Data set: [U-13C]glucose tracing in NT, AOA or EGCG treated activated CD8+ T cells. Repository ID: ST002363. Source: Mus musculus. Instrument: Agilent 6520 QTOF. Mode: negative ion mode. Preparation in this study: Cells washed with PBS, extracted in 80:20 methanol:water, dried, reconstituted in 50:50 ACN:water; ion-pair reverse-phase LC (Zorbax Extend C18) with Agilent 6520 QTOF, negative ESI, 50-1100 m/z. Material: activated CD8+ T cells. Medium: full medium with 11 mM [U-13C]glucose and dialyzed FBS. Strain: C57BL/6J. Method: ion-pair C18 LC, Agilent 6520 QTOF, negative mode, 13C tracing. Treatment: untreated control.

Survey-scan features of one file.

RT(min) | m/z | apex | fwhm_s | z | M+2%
4.03 | 274.026 | 2.4e3 | 9 | - | -
4.03 | 174.041 | 1.8e3 | 8 | - | -
4.04 | 281.038 | 1.9e3 | 6 | 1 | -
4.05 | 301.121 | 1.3e3 | 3 | - | -
4.07 | 226.995 | 1.2e3 | 6 | - | -
4.07 | 220.990 | 2.8e3 | 5 | - | -
4.08 | 239.058 | 1.3e3 | 1 | - | -
4.12 | 110.974 | 1.2e3 | 3 | - | -
4.12 | 171.012 | 2.4e3 | 1 | - | -
4.12 | 982.997 | 2.2e3 | 5 | - | -
4.13 | 112.012 | 2.9e3 | 2 | - | -
4.13 | 245.984 | 1.4e3 | 1 | - | -
4.14 | 179.030 | 4.4e3 | 2 | - | -
4.14 | 129.019 | 4.4e3 | 2 | - | -
4.14 | 131.026 | 4.4e3 | 2 | - | -
4.14 | 174.019 | 3.5e3 | 1 | - | -
4.14 | 86.032 | 1.9e3 | 2 | - | -
4.14 | 194.990 | 1.9e3 | 3 | - | -
4.14 | 118.014 | 2.5e3 | 22 | - | -
4.15 | 280.038 | 1.7e3 | 5 | - | -
4.15 | 241.007 | 1.2e3 | 1 | - | -
4.15 | 117.012 | 4.2e3 | 28 | - | -
4.15 | 71.013 | 1.5e3 | 23 | - | -
4.15 | 209.005 | 1.3e3 | 7 | - | -
4.16 | 159.009 | 1.2e3 | 2 | - | -
4.16 | 457.236 | 2.3e3 | 4 | - | -
4.16 | 280.041 | 2.0e3 | 4 | - | -
4.18 | 144.994 | 2.8e3 | 18 | - | -
4.18 | 309.000 | 1.4e3 | 8 | - | -
4.18 | 259.005 | 1.3e3 | 2 | - | -
4.18 | 435.252 | 1.6e3 | 5 | - | -
4.19 | 278.085 | 1.4e3 | 1 | - | -
4.19 | 154.967 | 1.9e3 | 2 | - | -
4.20 | 175.024 | 3.3e3 | 3 | - | -
4.21 | 136.991 | 1.7e3 | 2 | - | -
4.21 | 176.046 | 1.2e3 | 3 | - | -
4.21 | 259.002 | 1.5e3 | 14 | - | -
4.21 | 244.993 | 1.5e3 | 3 | - | -
4.22 | 241.005 | 1.3e3 | 6 | - | -
4.23 | 128.017 | 2.9e3 | 2 | - | -
4.23 | 182.990 | 1.8e3 | 9 | - | -
4.24 | 100.932 | 2.0e3 | 17 | - | -
4.24 | 482.294 | 2.1e3 | 2 | - | -
4.25 | 449.150 | 4.7e3 | 1 | - | -
4.25 | 287.143 | 1.8e3 | 6 | - | -
4.26 | 128.029 | 2.1e3 | 2 | - | -
4.26 | 291.010 | 1.2e3 | 4 | - | -
4.27 | 122.976 | 2.3e3 | 26 | - | -
4.27 | 272.121 | 1.7e3 | 6 | - | -
4.27 | 379.141 | 1.3e3 | 2 | - | -
4.27 | 317.089 | 2.3e3 | 2 | - | -
4.27 | 280.134 | 1.3e3 | 8 | - | -
4.28 | 119.031 | 1.3e3 | 2 | - | -
4.28 | 200.991 | 1.2e3 | 3 | - | -
4.29 | 273.063 | 4.0e3 | 2 | - | -
4.30 | 157.025 | 1.5e3 | 5 | - | -
4.30 | 528.272 | 1.5e3 | 4 | 1 | -
4.31 | 191.053 | 2.6e3 | 13 | - | -
4.31 | 531.283 | 1.2e3 | 3 | 1 | -
4.31 | 182.989 | 1.6e3 | 26 | - | -
4.33 | 189.034 | 1.3e3 | 8 | - | -
4.33 | 274.127 | 2.8e3 | 7 | - | -
4.34 | 296.985 | 2.1e3 | 16 | - | -
4.35 | 241.006 | 1.3e3 | 3 | - | -
4.35 | 163.059 | 1.2e3 | 8 | - | -
4.36 | 259.111 | 2.1e3 | 4 | 2 | -
4.36 | 181.070 | 1.5e3 | 8 | - | -
4.36 | 194.994 | 1.2e3 | 8 | - | -
4.39 | 259.109 | 2.1e3 | 3 | - | -
4.39 | 128.018 | 2.0e3 | 1 | - | -
4.41 | 287.705 | 1.4e3 | 5 | - | -
4.42 | 465.144 | 2.1e3 | 6 | 1 | -
4.42 | 259.004 | 1.2e3 | 1 | - | -
4.44 | 144.995 | 2.0e3 | 5 | - | -
4.44 | 371.609 | 1.3e3 | 3 | - | -
4.44 | 331.654 | 3.6e3 | 4 | - | -
4.44 | 296.685 | 2.7e3 | 3 | - | -
4.44 | 333.652 | 1.9e3 | 3 | - | -
4.44 | 285.707 | 1.8e3 | 5 | - | -
4.44 | 80.916 | 1.7e3 | 4 | - | -
4.45 | 294.688 | 3.0e3 | 3 | - | -
4.45 | 999.924 | 1.9e3 | 4 | 1 | 103
4.45 | 78.918 | 1.7e3 | 4 | - | -
4.45 | 377.602 | 4.3e3 | 3 | - | -
4.45 | 329.657 | 3.0e3 | 3 | - | -
4.46 | 528.273 | 2.5e3 | 1 | 1 | -
4.46 | 531.287 | 1.6e3 | 2 | 1 | -
4.47 | 244.993 | 1.2e3 | 6 | - | -
4.47 | 115.001 | 1.9e3 | 1 | - | -
4.48 | 296.986 | 1.7e3 | 23 | - | -
4.49 | 226.993 | 4.5e3 | 4 | - | -
4.49 | 228.996 | 1.6e3 | 5 | - | -
4.49 | 114.998 | 2.1e3 | 10 | - | -
4.50 | 305.013 | 2.0e3 | 5 | - | -
4.50 | 128.011 | 4.5e3 | 10 | - | -
4.51 | 144.995 | 1.5e3 | 2 | - | -
4.52 | 172.994 | 3.4e3 | 2 | - | -
4.54 | 464.314 | 1.4e3 | 5 | - | -
4.55 | 612.331 | 2.6e3 | 4 | - | -
4.55 | 614.345 | 2.3e3 | 4 | - | -
4.56 | 558.329 | 1.6e3 | 5 | - | -
4.57 | 590.344 | 1.9e3 | 4 | 1 | -
4.57 | 527.287 | 1.2e3 | 3 | - | -
4.57 | 177.039 | 4.4e3 | 9 | - | -
4.57 | 588.330 | 4.1e3 | 4 | 1 | -
4.57 | 571.367 | 1.4e3 | 2 | 1 | -
4.59 | 189.078 | 3.3e3 | 5 | - | -
4.59 | 187.071 | 1.7e3 | 6 | - | -
4.59 | 173.056 | 1.4e3 | 3 | - | -
4.59 | 506.323 | 1.3e3 | 3 | - | -
4.59 | 436.282 | 2.8e3 | 3 | 1 | -
4.59 | 175.062 | 2.2e3 | 5 | - | -
4.59 | 439.292 | 1.8e3 | 3 | 1 | -
4.61 | 564.329 | 2.1e3 | 3 | 1 | -
4.62 | 555.373 | 2.6e3 | 3 | - | -
4.62 | 530.303 | 2.5e3 | 4 | - | -
4.62 | 552.361 | 2.4e3 | 3 | - | -
4.62 | 555.378 | 3.0e3 | 3 | 1 | 56
4.62 | 549.361 | 1.3e3 | 3 | - | -
4.62 | 553.372 | 2.5e3 | 4 | - | -
4.63 | 551.365 | 1.9e3 | 4 | - | -
4.63 | 228.994 | 1.2e3 | 5 | - | -
4.64 | 538.315 | 3.2e3 | 3 | 1 | -
4.65 | 612.331 | 2.5e3 | 2 | 1 | -
4.65 | 614.346 | 2.3e3 | 2 | 1 | -
4.66 | 526.328 | 1.9e3 | 3 | - | -
4.66 | 500.280 | 2.0e3 | 5 | 1 | -
4.66 | 163.059 | 1.6e3 | 10 | - | -
4.66 | 483.318 | 1.3e3 | 4 | - | -
4.66 | 571.369 | 1.4e3 | 2 | - | -
4.66 | 220.091 | 1.3e3 | 4 | - | -
4.67 | 588.329 | 4.4e3 | 2 | 1 | -
4.67 | 590.343 | 1.8e3 | 2 | - | -
4.67 | 558.336 | 1.3e3 | 2 | - | -
4.68 | 478.294 | 3.3e3 | 3 | 1 | -
4.68 | 220.093 | 1.5e3 | 2 | - | -
4.68 | 175.024 | 2.2e3 | 5 | - | -
4.69 | 512.299 | 1.5e3 | 3 | 1 | -
4.69 | 436.283 | 2.3e3 | 2 | 1 | -
4.70 | 554.356 | 2.5e3 | 2 | - | -
4.70 | 439.292 | 1.5e3 | 2 | - | -
4.70 | 564.329 | 2.2e3 | 2 | 1 | -
4.70 | 273.048 | 1.4e3 | 2 | - | -
4.71 | 119.035 | 1.8e3 | 34 | - | -
4.71 | 555.378 | 2.8e3 | 3 | 1 | -
4.71 | 552.362 | 2.5e3 | 2 | - | -
4.71 | 455.288 | 2.3e3 | 3 | 1 | -
4.71 | 557.384 | 2.1e3 | 2 | - | -
4.72 | 452.278 | 2.9e3 | 3 | 1 | -
4.72 | 553.371 | 2.8e3 | 2 | - | -
4.72 | 551.367 | 1.9e3 | 2 | - | -
4.72 | 150.047 | 1.5e3 | 10 | - | -
4.72 | 530.301 | 2.2e3 | 2 | 1 | 37
4.73 | 538.315 | 3.5e3 | 2 | 1 | -
4.74 | 967.005 | 1.4e3 | 30 | - | -
4.75 | 526.330 | 1.9e3 | 2 | - | -
4.75 | 483.316 | 1.4e3 | 2 | 1 | -
4.75 | 500.278 | 1.4e3 | 2 | - | -
4.75 | 100.958 | 1.3e3 | 19 | - | -
4.77 | 478.291 | 3.1e3 | 2 | 1 | -
4.77 | 512.297 | 1.5e3 | 3 | 1 | -
4.78 | 273.052 | 1.4e3 | 2 | - | -
4.79 | 182.989 | 1.4e3 | 14 | - | -
4.80 | 452.277 | 3.4e3 | 2 | 1 | -
4.80 | 455.288 | 2.5e3 | 2 | - | -
4.82 | 294.084 | 2.5e3 | 6 | - | -
4.83 | 364.078 | 2.4e3 | 5 | - | -
4.83 | 289.065 | 1.2e3 | 5 | - | -
4.83 | 295.087 | 1.3e3 | 5 | - | -
4.84 | 249.081 | 2.4e3 | 5 | - | -
4.84 | 363.074 | 2.2e3 | 5 | - | -
4.84 | 286.058 | 1.6e3 | 4 | - | -
4.84 | 284.055 | 2.1e3 | 5 | - | -
4.85 | 250.085 | 2.9e3 | 5 | - | -
4.85 | 357.051 | 1.8e3 | 6 | - | -
4.85 | 243.061 | 1.8e3 | 5 | - | -
4.85 | 296.089 | 1.2e3 | 5 | - | -
4.87 | 136.032 | 3.0e3 | 5 | - | -
4.87 | 137.035 | 1.6e3 | 5 | - | -
4.87 | 233.068 | 1.5e3 | 4 | - | -
4.88 | 128.014 | 1.2e3 | 2 | - | -
4.91 | 170.997 | 3.8e3 | 2 | - | -
4.92 | 128.010 | 1.4e3 | 10 | - | -
4.92 | 289.100 | 1.3e3 | 2 | - | -
4.93 | 128.959 | 2.3e3 | 14 | - | -
4.94 | 196.036 | 1.8e3 | 6 | - | -
4.94 | 191.018 | 2.2e3 | 7 | - | -
4.94 | 194.029 | 1.6e3 | 6 | - | -
4.94 | 195.032 | 3.3e3 | 6 | - | -
4.94 | 178.045 | 1.6e3 | 3 | - | -
4.95 | 209.065 | 1.5e3 | 6 | - | -
4.96 | 177.040 | 2.2e3 | 4 | - | -
4.96 | 175.034 | 4.6e3 | 4 | - | -
4.96 | 132.030 | 1.8e3 | 4 | - | -
4.97 | 144.993 | 1.3e3 | 19 | - | -
4.98 | 1034.993 | 1.4e3 | 31 | - | -
4.99 | 167.055 | 2.3e3 | 5 | - | -
4.99 | 522.282 | 1.4e3 | 3 | 1 | -
5.01 | 114.992 | 1.4e3 | 9 | - | -
5.01 | 303.003 | 1.2e3 | 3 | - | -
